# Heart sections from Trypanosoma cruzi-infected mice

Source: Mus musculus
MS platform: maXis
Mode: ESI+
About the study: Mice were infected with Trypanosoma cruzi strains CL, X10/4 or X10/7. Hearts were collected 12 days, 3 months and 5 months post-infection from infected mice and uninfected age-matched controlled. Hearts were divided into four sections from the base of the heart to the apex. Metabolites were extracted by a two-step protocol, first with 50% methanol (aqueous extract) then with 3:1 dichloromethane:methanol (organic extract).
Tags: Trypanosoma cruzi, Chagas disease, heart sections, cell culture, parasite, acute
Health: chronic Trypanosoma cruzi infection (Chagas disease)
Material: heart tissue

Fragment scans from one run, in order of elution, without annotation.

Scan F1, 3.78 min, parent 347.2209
major: 347.221
moderate: 91.057 93.072 95.053 98.988 105.073 107.084 117.073 173.028
minor: 250.950

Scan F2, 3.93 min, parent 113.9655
major: 90.950 108.960
moderate: 100.945
minor: 89.954 92.958 113.967

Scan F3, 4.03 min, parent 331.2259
major: 331.224
moderate: 81.073 84.081
minor: 79.055 124.087 171.014 188.927 206.936 250.064 322.802

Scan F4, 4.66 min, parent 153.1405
major: 153.139
minor: 103.956 110.914 116.973 125.109 130.921 133.972 135.053

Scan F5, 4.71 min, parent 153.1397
major: 153.142
minor: 79.055 81.055 97.078 109.073 115.968 125.113 134.040 135.056 150.127

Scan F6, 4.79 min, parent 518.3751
major: 249.068 305.131 361.192
moderate: 173.038 362.197 417.255 418.259 473.317
minor: 250.075 306.134

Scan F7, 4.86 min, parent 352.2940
major: 86.098 184.074 264.271
moderate: 93.072 98.984 125.001
minor: 81.073 82.065 95.088 143.010

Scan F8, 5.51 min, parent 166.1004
major: 124.089 166.101
moderate: 82.068 83.060 97.042 107.061 119.992 120.079 147.065 148.086

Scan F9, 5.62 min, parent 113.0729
major: 98.008 113.074
moderate: 95.026 97.012
minor: 108.014

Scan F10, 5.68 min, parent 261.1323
major: 261.130
minor: 106.068 127.047 133.077 146.073 152.054 190.951 195.878 210.882 242.131

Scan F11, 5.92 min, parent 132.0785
major: 90.057 132.079
moderate: 87.058
minor: 74.938 84.047 86.073 87.083 114.067 118.053 121.966

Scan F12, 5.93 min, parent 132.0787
major: 90.057 132.079
moderate: 87.059
minor: 85.051 86.099 89.883 114.065 123.963

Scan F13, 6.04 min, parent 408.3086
major: 250.178
moderate: 81.019 86.098 206.150 221.173 266.171 406.291
minor: 94.027 178.122 220.170

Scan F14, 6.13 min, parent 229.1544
major: 229.154
moderate: 80.052 108.045 111.067 142.085 148.092 163.077
minor: 77.039 132.955 170.078

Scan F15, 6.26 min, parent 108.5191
major: 75.000 84.006 93.012 106.017
moderate: 94.008 96.012 97.013 98.015 102.002
minor: 88.004

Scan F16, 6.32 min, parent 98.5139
major: 84.005 87.007 93.010 96.011
moderate: 74.941 74.998 90.949 97.009
minor: 88.007 92.970

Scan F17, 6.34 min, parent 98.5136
major: 84.005 87.006 90.949 96.010
moderate: 74.939 74.999 86.977 88.006 89.954 93.009

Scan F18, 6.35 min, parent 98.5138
major: 84.005 87.006 96.012
moderate: 75.001 89.954 90.950 97.010
minor: 87.101 88.011 95.013

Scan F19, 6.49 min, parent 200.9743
major: 90.948 125.962 135.947
moderate: 114.972 115.980 128.953 132.965 133.970 146.963 153.958

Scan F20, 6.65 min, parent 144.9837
major: 121.967
moderate: 84.960 123.958 131.964
minor: 97.010 108.961 114.975 116.973 118.971 120.953

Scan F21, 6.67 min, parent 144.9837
major: 121.967
moderate: 118.965
minor: 76.934 100.975 102.972 117.982 119.961 123.969 124.096 129.965

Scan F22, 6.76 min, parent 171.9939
major: 125.962
moderate: 89.943 89.964 90.905 109.022 118.948 148.977 161.900
minor: 95.048 112.993

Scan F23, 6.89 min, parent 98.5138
major: 87.004
moderate: 84.005 90.949 96.013
minor: 91.951

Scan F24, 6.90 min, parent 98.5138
major: 87.005 96.011
moderate: 89.953 90.949 97.010
minor: 88.955 88.976 95.013

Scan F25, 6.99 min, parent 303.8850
major: 180.893 198.899 226.894
moderate: 90.949 173.870 181.902 196.906 216.911 250.892 253.882
